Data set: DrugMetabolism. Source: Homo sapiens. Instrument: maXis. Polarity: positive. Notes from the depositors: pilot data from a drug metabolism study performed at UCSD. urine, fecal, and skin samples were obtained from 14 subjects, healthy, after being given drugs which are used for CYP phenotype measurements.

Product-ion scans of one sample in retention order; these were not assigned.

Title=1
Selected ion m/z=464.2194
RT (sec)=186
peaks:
197.0664 63
197.1039 51
203.0642 50
204.8178 86
212.9682 71
227.1140 96
237.1093 47
288.1574 350
289.1606 83
297.1223 312
298.1283 112
299.1386 117
330.1600 54
337.0703 44
341.3894 54
383.9097 60
412.2881 109
464.2174 1000

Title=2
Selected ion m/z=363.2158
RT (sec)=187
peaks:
99.0451 98
121.0670 133
131.0815 81
151.0733 84
161.0979 77
179.0843 84
181.0818 81
187.1128 140
223.1426 77
241.1994 114
267.1467 86
268.1857 81
269.1878 84
276.0135 77
299.8580 86
302.0590 79
327.1980 95
363.2176 1000

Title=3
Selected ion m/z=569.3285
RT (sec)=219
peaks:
84.0802 125
141.0139 81
170.1352 89
171.1132 86
187.9379 89
196.9547 81
220.1299 81
247.1669 142
266.9393 94
311.2000 81
355.2523 81
357.2783 1000
358.2817 313
392.1771 112
472.0919 89
495.3855 109
504.1214 94
506.1471 81

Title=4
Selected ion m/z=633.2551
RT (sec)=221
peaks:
139.1272 49
189.1013 34
215.0876 31
256.1212 31
264.8944 31
299.1077 90
299.1395 361
300.1353 38
301.1141 35
301.1441 39
327.0872 31
387.3036 35
411.1641 49
412.7342 33
429.1647 52
430.1708 84
599.2468 45
633.2569 1000

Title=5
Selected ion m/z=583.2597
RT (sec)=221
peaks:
209.1036 46
238.1090 28
261.2279 34
269.1290 83
297.1219 613
298.1340 91
299.1419 49
300.1489 49
313.1188 28
415.7873 29
462.1956 30
465.2322 31
466.2283 30
493.1893 32
495.9212 42
501.3752 39
544.8610 34
583.2549 1000

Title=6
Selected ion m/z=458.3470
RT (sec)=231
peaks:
85.0261 111
110.9729 47
149.1352 60
163.1501 60
218.9768 45
244.2141 45
257.9147 61
259.0585 60
269.0148 58
269.2499 52
297.0905 61
315.2498 89
335.0925 71
381.0070 53
391.1056 53
400.2841 47
407.3591 47
458.3466 1000

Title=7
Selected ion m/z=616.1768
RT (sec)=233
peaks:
289.9433 8
290.9242 12
309.9432 9
331.9522 9
478.1914 10
496.1527 10
497.1418 10
498.1485 65
499.1516 28
505.9691 6
555.1669 6
556.1696 10
557.1624 108
558.1627 36
559.1667 14
581.2404 9
614.1812 62
616.1768 1000

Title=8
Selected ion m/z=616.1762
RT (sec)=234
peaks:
497.1487 7
498.1480 78
499.1497 20
555.1619 7
556.1688 6
557.1633 158
558.1635 61
559.1708 13
614.1818 57
616.1763 1000

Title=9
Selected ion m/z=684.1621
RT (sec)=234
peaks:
178.1021 72
287.9929 78
288.1498 82
440.2096 82
478.1895 74
521.1404 166
594.1674 242
614.1744 76
637.1191 88
638.1612 74
639.1649 102
646.1534 114
655.1786 102
656.1677 1000
657.1746 385
658.1682 92
660.1385 104
663.1185 94

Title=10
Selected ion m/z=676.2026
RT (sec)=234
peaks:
316.1083 34
385.8546 35
417.1628 30
486.6949 33
498.1443 61
557.1600 168
598.1321 32
611.9142 39
614.1832 60
616.0659 31
616.1780 1000
617.1750 371
618.1905 98
619.1800 34
632.1732 38
633.1639 46
634.1908 42
656.1645 57

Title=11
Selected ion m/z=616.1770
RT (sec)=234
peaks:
497.1419 8
498.1484 67
499.1543 21
500.1558 5
543.1448 5
555.1689 10
557.1619 154
558.1648 53
559.1683 10
614.1805 70
616.1767 1000

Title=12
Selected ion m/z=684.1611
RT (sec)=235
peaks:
230.7543 94
498.1554 131
521.1429 401
522.1408 166
579.1517 109
594.1638 299
595.1993 94
612.1793 107
613.1824 98
627.1690 118
638.1599 144
639.1607 96
646.1624 129
649.3513 91
654.1761 229
656.1790 1000
657.1687 817
658.1756 177
